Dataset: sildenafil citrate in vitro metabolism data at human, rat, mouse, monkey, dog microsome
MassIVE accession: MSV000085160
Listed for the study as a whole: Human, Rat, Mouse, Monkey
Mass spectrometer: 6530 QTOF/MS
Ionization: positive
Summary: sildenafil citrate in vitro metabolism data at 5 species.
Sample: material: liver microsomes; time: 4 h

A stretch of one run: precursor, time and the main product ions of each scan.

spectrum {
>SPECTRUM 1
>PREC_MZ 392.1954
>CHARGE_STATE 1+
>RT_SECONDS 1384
Product m/z	RA %
101.128	21
127.938	41
136.057	46
136.083	28
137.062	50
142.928	30
156.948	39
176.964	80
181.885	22
183.909	76
190.088	100
212.907	35
228.946	24
240.904	17
241.228	17
242.878	24
244.907	29
258.902	99
288.183	31
291.914	22
298.933	17
299.937	36
}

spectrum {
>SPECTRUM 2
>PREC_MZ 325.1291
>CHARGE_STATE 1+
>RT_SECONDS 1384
Product m/z	RA %
127.869	54
128.936	37
144.931	25
152.980	7
155.875	28
157.007	24
159.891	20
166.938	7
170.865	8
178.927	12
180.935	14
182.929	8
191.065	11
191.101	8
195.044	14
196.946	18
202.909	100
204.907	19
218.058	24
220.911	19
229.169	9
247.811	16
}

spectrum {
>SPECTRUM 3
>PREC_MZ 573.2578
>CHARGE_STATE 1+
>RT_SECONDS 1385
Product m/z	RA %
124.107	2
176.040	1
237.093	1
253.107	2
264.979	2
269.070	3
271.120	3
272.134	1
316.829	1
340.901	2
343.135	35
344.144	4
396.781	2
411.774	3
413.189	2
459.851	2
485.215	2
501.235	9
501.507	1
502.242	4
530.231	2
573.262	100
}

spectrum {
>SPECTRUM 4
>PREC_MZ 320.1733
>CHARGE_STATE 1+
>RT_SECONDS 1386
Product m/z	RA %
100.017	16
100.045	100
100.971	47
104.058	33
114.942	27
128.940	23
140.951	27
144.941	11
156.958	22
162.033	12
163.833	15
167.081	12
168.920	10
172.019	16
178.071	18
186.908	27
188.929	16
193.050	13
193.116	12
202.076	29
202.904	25
259.865	31
}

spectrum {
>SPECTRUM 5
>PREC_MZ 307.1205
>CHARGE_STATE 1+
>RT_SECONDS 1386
Product m/z	RA %
101.058	13
103.055	15
105.068	14
111.902	12
115.056	6
130.043	8
133.064	21
134.003	7
145.021	14
146.038	21
153.058	7
161.061	31
174.026	10
175.036	7
184.914	7
189.057	19
202.025	37
203.029	6
217.052	100
218.053	12
229.043	8
230.053	10
}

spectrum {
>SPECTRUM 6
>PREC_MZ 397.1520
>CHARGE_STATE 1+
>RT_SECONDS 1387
Product m/z	RA %
128.967	18
143.103	10
150.048	14
151.842	33
161.041	12
175.863	100
179.104	12
186.908	44
207.880	40
210.922	26
224.101	15
225.841	15
231.893	26
232.931	32
237.106	13
242.945	12
243.033	25
264.906	66
265.919	18
265.957	9
319.228	10
334.968	12
}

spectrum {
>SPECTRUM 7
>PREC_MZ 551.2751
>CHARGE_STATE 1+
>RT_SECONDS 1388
Product m/z	RA %
100.043	100
147.957	6
220.973	7
222.259	10
243.142	7
254.149	7
275.113	28
280.898	63
298.100	8
316.151	7
318.854	8
337.802	28
359.375	9
370.908	11
373.376	8
402.828	22
413.173	52
431.919	6
453.233	8
456.149	9
520.379	14
523.217	18
}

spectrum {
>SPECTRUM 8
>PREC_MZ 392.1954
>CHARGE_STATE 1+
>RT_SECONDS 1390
Product m/z	RA %
100.044	50
136.064	100
137.067	10
146.997	29
157.015	10
170.904	17
185.132	26
185.900	7
198.861	10
198.937	39
214.924	34
216.923	15
216.994	15
217.043	41
228.890	10
232.848	16
237.100	10
258.870	12
288.893	17
290.808	11
340.820	12
340.856	9
}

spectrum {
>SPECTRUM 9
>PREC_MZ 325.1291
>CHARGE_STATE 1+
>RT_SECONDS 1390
Product m/z	RA %
106.966	23
126.881	17
126.954	45
131.018	15
131.084	53
131.931	53
134.957	17
135.932	24
150.949	16
158.960	56
170.867	67
170.960	40
176.884	40
184.939	15
191.890	29
202.901	100
203.143	13
213.977	13
229.008	57
236.921	18
256.825	20
303.800	20
}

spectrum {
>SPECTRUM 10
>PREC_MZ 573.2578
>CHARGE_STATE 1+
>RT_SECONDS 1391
Product m/z	RA %
141.053	1
179.038	2
197.050	2
225.084	3
253.105	5
271.120	9
320.885	2
325.126	4
343.141	43
344.147	8
388.778	1
412.894	1
413.174	4
429.209	2
475.220	3
485.206	3
486.193	3
501.240	17
501.722	1
502.244	1
529.235	1
573.254	100
}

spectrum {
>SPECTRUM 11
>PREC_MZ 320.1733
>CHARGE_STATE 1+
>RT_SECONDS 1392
Product m/z	RA %
100.050	100
122.952	20
125.064	30
139.913	18
142.949	11
144.907	17
149.058	18
150.830	17
160.943	14
161.055	10
175.975	18
180.967	42
182.901	25
198.929	64
198.970	14
200.927	18
203.027	12
204.941	34
216.105	26
220.924	48
228.001	19
240.851	25
}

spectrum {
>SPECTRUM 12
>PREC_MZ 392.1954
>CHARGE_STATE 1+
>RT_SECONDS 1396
Product m/z	RA %
100.047	100
100.869	16
101.047	19
109.072	28
137.065	45
139.053	19
172.048	39
172.929	34
178.879	21
181.961	25
183.104	21
189.048	17
201.941	16
202.909	20
203.891	21
218.863	15
233.072	38
242.895	16
245.127	54
256.963	23
302.038	50
366.858	21
}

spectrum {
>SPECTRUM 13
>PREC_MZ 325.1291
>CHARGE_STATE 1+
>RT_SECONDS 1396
Product m/z	RA %
103.040	48
123.087	41
124.939	21
140.912	48
146.921	17
147.972	42
149.059	38
153.023	20
158.883	23
171.866	39
172.863	58
177.044	24
188.925	42
194.969	19
202.913	40
210.920	100
211.007	20
214.855	18
222.885	23
244.120	35
263.815	35
273.767	40
}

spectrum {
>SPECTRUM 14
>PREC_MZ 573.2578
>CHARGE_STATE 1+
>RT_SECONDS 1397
Product m/z	RA %
113.061	2
169.082	2
181.051	1
209.081	1
253.115	1
271.112	2
277.074	2
278.841	1
293.900	1
334.856	2
343.138	25
344.150	7
392.772	1
429.220	1
457.213	1
475.240	1
485.203	1
501.235	13
502.231	3
503.230	1
529.224	1
573.256	100
}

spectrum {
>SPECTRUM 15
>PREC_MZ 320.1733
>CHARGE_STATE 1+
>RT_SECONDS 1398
Product m/z	RA %
100.050	100
100.996	21
110.979	19
115.056	54
118.065	13
120.969	41
121.063	37
132.914	13
133.008	46
133.059	30
144.927	47
159.913	25
160.084	23
163.033	36
171.065	16
174.899	29
180.063	15
184.902	50
186.914	41
188.922	18
198.890	17
198.930	61
}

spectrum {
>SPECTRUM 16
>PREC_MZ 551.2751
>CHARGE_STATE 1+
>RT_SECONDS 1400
Product m/z	RA %
100.048	100
100.896	4
101.044	17
167.823	4
194.998	7
195.076	7
252.141	4
278.253	4
298.915	11
302.791	16
306.980	4
307.010	4
310.801	16
338.408	5
340.970	14
373.775	7
405.819	12
405.872	3
435.076	11
500.775	3
503.918	3
511.115	5
}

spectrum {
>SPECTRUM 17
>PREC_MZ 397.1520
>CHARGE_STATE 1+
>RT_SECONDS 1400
Product m/z	RA %
114.053	83
118.976	34
131.027	40
136.059	65
141.091	44
162.969	31
191.026	40
202.905	56
220.874	32
228.897	51
229.892	29
232.870	34
244.875	38
248.841	47
255.828	100
256.832	30
256.907	46
262.846	23
270.908	31
280.885	46
302.900	21
308.926	21
}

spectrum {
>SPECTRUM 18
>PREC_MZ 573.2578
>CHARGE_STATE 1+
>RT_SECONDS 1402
Product m/z	RA %
115.040	1
151.035	1
180.071	1
253.104	3
254.100	1
271.117	4
272.112	2
290.143	1
304.992	1
325.128	3
325.918	1
343.141	34
344.143	5
344.214	1
345.136	2
485.189	2
487.193	2
501.231	21
502.238	4
503.233	3
557.694	1
573.259	100
}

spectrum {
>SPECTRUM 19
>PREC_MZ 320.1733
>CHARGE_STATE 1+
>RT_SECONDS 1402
Product m/z	RA %
100.047	100
101.069	8
125.062	38
128.944	6
131.084	11
132.947	17
133.027	25
138.913	9
140.972	11
147.898	17
171.967	6
173.012	12
180.878	15
184.900	7
190.819	10
200.930	26
202.903	23
205.042	9
217.053	12
243.072	12
245.038	9
306.175	5
}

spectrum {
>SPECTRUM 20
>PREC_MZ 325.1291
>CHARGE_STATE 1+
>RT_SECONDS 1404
Product m/z	RA %
105.074	39
110.969	52
114.065	19
120.909	68
123.082	71
129.917	55
129.951	100
130.998	48
131.077	20
131.971	26
138.973	70
155.179	19
155.881	17
158.051	44
162.171	14
179.059	60
185.875	30
202.904	14
204.906	27
244.882	62
310.224	14
322.906	15
}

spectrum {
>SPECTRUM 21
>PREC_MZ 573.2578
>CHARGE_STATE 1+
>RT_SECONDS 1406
Product m/z	RA %
152.046	1
204.962	1
227.098	1
253.104	2
254.115	1
271.119	3
273.120	2
283.129	1
325.124	1
342.121	1
343.140	33
344.144	6
400.949	1
429.221	1
457.220	1
485.202	1
486.207	1
487.195	1
501.234	13
502.236	4
503.231	1
573.257	100
}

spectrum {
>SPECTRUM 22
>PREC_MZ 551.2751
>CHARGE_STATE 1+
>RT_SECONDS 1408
Product m/z	RA %
100.046	100
125.027	9
128.077	29
137.074	6
219.099	23
243.099	5
264.010	8
277.899	8
279.136	16
281.906	12
295.879	12
295.927	6
318.867	8
339.895	9
342.826	15
366.760	7
370.815	8
371.753	9
396.702	5
400.828	12
472.157	6
473.243	10
}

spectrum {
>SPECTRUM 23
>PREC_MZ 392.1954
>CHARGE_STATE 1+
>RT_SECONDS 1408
Product m/z	RA %
100.046	100
129.019	27
136.055	30
144.937	14
156.970	19
170.181	7
170.980	18
177.893	30
181.012	22
185.963	37
188.902	10
190.844	13
199.887	40
224.883	22
225.942	8
230.976	31
233.072	21
244.931	11
258.903	16
274.841	17
291.853	19
294.939	9
}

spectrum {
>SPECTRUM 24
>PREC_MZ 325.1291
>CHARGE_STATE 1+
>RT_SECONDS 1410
Product m/z	RA %
105.013	39
106.964	54
112.009	73
112.992	17
135.038	85
138.966	32
143.993	21
145.101	21
152.902	77
162.932	46
168.908	52
170.866	35
186.914	22
202.903	35
204.882	18
209.881	42
214.858	23
220.920	38
222.892	32
244.873	17
253.026	51
321.855	100
}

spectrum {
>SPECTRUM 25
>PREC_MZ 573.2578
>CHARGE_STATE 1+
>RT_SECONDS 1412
Product m/z	RA %
171.867	1
209.955	1
253.095	1
271.118	4
309.064	1
325.138	1
326.114	1
337.153	1
343.138	37
343.259	1
343.859	1
344.142	7
345.143	1
355.795	1
392.800	1
429.213	2
431.181	1
485.207	1
485.451	1
501.230	11
502.249	5
573.259	100
}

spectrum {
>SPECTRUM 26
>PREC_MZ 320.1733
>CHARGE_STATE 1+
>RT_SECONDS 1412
Product m/z	RA %
100.052	51
101.044	36
110.965	22
113.054	13
126.991	17
128.925	28
138.923	61
140.914	69
140.961	72
145.010	43
146.026	23
161.053	73
162.928	20
177.057	24
188.950	19
198.934	20
202.912	100
212.873	15
230.865	17
238.222	12
244.922	21
301.080	21
}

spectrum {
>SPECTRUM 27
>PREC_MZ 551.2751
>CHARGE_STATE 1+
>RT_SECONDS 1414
Product m/z	RA %
100.046	100
102.053	16
107.049	26
134.112	16
137.091	18
149.971	7
159.090	23
192.134	7
198.940	23
213.047	7
222.945	14
258.894	19
262.082	8
266.092	20
296.878	27
304.679	10
340.217	8
344.239	9
363.112	11
404.870	44
433.176	40
507.071	9
}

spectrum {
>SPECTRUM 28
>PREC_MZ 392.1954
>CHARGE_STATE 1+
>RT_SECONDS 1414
Product m/z	RA %
100.044	29
109.092	17
135.084	25
144.938	25
152.963	34
154.950	13
157.871	27
158.988	62
162.057	11
174.092	11
174.945	100
177.052	13
214.839	10
217.870	19
220.819	10
231.900	16
231.942	53
232.883	40
253.853	10
255.887	26
304.963	12
382.163	15
}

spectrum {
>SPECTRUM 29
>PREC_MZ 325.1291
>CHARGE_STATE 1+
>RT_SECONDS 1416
Product m/z	RA %
105.070	22
111.084	55
114.971	22
123.079	100
130.878	20
136.929	29
140.913	40
146.931	78
155.964	28
166.934	43
176.880	21
184.897	20
188.923	46
189.941	47
196.973	46
202.906	54
204.954	21
213.126	34
220.874	45
220.914	39
234.858	22
280.896	39
}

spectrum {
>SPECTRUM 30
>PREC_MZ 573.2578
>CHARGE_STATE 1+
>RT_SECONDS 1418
Product m/z	RA %
223.096	1
253.107	3
271.111	5
272.118	1
321.126	2
325.127	6
343.139	25
343.280	1
343.985	1
344.146	12
344.381	1
345.145	2
346.144	1
414.821	1
441.119	1
458.212	1
485.207	3
486.212	1
501.236	15
502.243	5
503.236	1
573.257	100
}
